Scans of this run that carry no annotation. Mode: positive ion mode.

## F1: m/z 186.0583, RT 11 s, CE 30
-----
93.0574|12
106.0653|61
168.0478|21
186.0583|999
-----

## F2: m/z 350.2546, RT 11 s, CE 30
-----
105.0730|136
107.0299|26
109.0315|40
115.0938|27
133.1045|534
135.0832|108
143.0890|135
171.1202|999
182.0803|27
218.1572|154
219.2792|51
291.6806|28
350.2544|281
-----

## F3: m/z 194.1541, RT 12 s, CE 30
-----
98.0602|12
104.0705|13
135.0443|54
194.1542|999
-----

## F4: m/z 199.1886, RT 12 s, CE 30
-----
74.0965|16
80.9480|13
82.9449|9
100.0756|8
199.1889|999
-----

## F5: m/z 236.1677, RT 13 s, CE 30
-----
95.0489|26
104.0708|999
133.1043|60
135.0835|101
141.0005|158
141.8440|27
171.1201|212
204.1960|25
219.0476|448
219.2748|32
236.1675|433
-----

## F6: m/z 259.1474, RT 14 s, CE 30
-----
80.9480|999
82.9451|145
231.0377|91
259.1498|159
-----

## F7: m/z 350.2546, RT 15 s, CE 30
-----
80.9479|43
90.9764|32
95.1217|20
105.0731|149
109.0314|29
115.0942|28
133.1045|492
135.0833|105
143.0887|168
171.1201|999
218.1573|141
227.1246|24
257.7833|23
350.2560|305
-----

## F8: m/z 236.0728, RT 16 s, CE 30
-----
95.8786|31
104.0707|999
133.1050|88
135.0835|63
141.0006|64
143.0890|35
149.0437|30
159.0510|26
171.1202|166
217.9395|41
217.9605|47
219.0477|422
236.0730|119
-----

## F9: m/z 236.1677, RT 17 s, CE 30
-----
90.9760|31
104.0708|999
121.0671|28
133.1040|132
135.0838|55
141.0003|120
171.1199|215
219.0475|482
236.1678|442
-----

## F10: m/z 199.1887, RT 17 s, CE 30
-----
74.0966|16
80.9480|10
199.1889|999
-----

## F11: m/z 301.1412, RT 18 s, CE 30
-----
80.9477|28
100.8551|8
138.9840|8
164.9210|14
301.1433|999
-----

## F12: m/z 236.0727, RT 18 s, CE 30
-----
87.9562|31
104.0708|999
133.1046|150
135.0831|55
141.0011|139
171.1206|204
219.0476|581
236.0715|58
-----

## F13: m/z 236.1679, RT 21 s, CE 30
-----
104.0709|999
133.1039|152
135.0835|48
141.0004|132
142.8486|28
159.0843|36
171.1201|163
215.7816|168
219.0481|436
236.1679|510
-----

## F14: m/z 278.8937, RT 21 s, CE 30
-----
80.9481|126
149.0237|999
205.0868|20
-----

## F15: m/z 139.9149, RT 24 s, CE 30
-----
70.9128|999
-----

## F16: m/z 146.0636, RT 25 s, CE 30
-----
70.9212|42
82.0652|208
86.0601|46
87.0265|224
98.0601|244
101.0422|271
127.8599|41
146.0618|999
-----

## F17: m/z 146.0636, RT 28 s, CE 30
-----
82.0656|26
98.0600|21
101.0423|29
128.0492|31
146.0604|999
-----

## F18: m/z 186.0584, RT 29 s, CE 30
-----
74.0964|17
106.0652|69
130.1592|183
168.0481|19
186.0584|999
-----

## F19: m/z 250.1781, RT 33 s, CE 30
-----
250.1781|999
-----

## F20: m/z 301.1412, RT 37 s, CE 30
-----
88.9126|8
106.0656|14
107.0683|8
144.9900|9
206.1601|9
301.1439|999
-----

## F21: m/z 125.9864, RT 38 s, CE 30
-----
84.9599|999
88.8768|23
102.9704|153
-----

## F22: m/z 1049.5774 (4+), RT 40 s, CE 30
-----
70.0653|649
72.0809|495
86.0966|567
120.0809|664
169.0973|228
183.1496|544
211.1444|598
270.1814|264
310.2128|288
342.1121|248
360.1222|494
367.2342|315
378.1321|236
507.1890|216
544.3132|197
866.3719|999
867.3718|458
928.5497|254
928.8777|526
929.2084|449
929.5360|280
1029.5858|237
1030.0847|398
1030.5869|249
1103.1184|204
1103.6201|385
1104.1182|335
1109.9673|223
1110.3004|295
1153.1581|307
1153.6508|240
1237.7064|257
1238.2078|532
1238.7040|490
1392.7926|406
1393.2947|474
-----

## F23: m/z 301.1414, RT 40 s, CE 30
-----
106.0655|10
219.2773|14
228.1234|9
252.1932|8
301.1438|999
-----

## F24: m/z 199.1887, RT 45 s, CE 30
-----
74.0967|15
84.9599|22
199.1889|999
-----

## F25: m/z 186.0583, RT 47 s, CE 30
-----
84.9597|5
93.0574|11
106.0653|53
168.0478|20
186.0583|999
-----

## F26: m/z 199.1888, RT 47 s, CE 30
-----
74.0966|14
84.9599|19
199.1889|999
-----

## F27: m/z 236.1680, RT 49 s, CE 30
-----
96.9327|35
104.0708|999
105.0730|37
107.0526|32
133.1041|147
135.0845|37
141.0001|57
143.0899|46
171.1204|247
219.0479|639
219.2614|47
236.1680|484
-----

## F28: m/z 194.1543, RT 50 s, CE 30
-----
98.0599|14
104.0706|14
135.0440|47
194.1541|999
-----

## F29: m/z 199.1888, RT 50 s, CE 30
-----
74.0966|15
84.9598|19
199.1889|999
-----

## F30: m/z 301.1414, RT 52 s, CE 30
-----
80.9477|12
82.9453|12
96.9775|9
101.0592|8
107.1016|9
112.9590|9
138.9370|9
151.9603|8
173.1317|11
219.2438|12
223.0770|14
301.1436|999
-----

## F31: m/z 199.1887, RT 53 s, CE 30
-----
74.0965|16
84.9597|18
199.1889|999
-----

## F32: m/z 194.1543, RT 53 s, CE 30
-----
98.0600|13
104.0707|16
135.0443|48
194.1542|999
-----

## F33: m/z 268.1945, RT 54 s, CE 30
-----
167.0692|38
183.0923|71
184.0957|128
211.1232|801
216.8477|19
253.1701|110
268.1922|999
-----

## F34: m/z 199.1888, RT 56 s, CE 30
-----
74.0966|17
84.9598|12
199.1890|999
-----

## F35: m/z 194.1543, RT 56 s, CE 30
-----
98.0599|10
104.0709|14
129.0729|9
135.0442|52
194.1541|999
-----

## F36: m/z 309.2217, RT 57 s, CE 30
-----
80.9480|91
81.0700|148
82.9446|82
91.0543|107
93.0702|592
95.0493|416
95.0857|257
97.0647|134
105.0698|450
107.0856|246
109.0648|78
109.1015|120
119.0858|504
121.0640|80
121.1015|999
123.0806|102
129.0717|81
131.0848|127
133.1014|361
135.1162|81
143.0861|145
145.1015|445
157.1012|311
159.1173|355
161.0962|86
169.1017|94
171.1176|307
172.1220|91
173.1324|71
183.1166|106
187.1113|75
187.1482|126
199.1490|99
219.2454|82
291.2107|73
309.2196|682
-----

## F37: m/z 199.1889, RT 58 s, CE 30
-----
74.0965|19
84.9598|17
100.0758|7
199.1890|999
-----

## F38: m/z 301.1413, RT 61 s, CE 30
-----
106.0653|11
213.6932|57
279.2252|8
301.1435|999
-----

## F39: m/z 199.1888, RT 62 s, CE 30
-----
74.0965|19
84.9599|13
199.1889|999
-----

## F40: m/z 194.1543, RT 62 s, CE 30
-----
98.0600|14
104.0706|13
135.0444|44
194.1541|999
-----

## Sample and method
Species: Arabidopsis thaliana
Acquired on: Thermo Q Exactive HF hybrid Orbitrap
This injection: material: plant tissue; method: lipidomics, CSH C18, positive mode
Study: Arabidopsis Nit1 knockout metabolomics
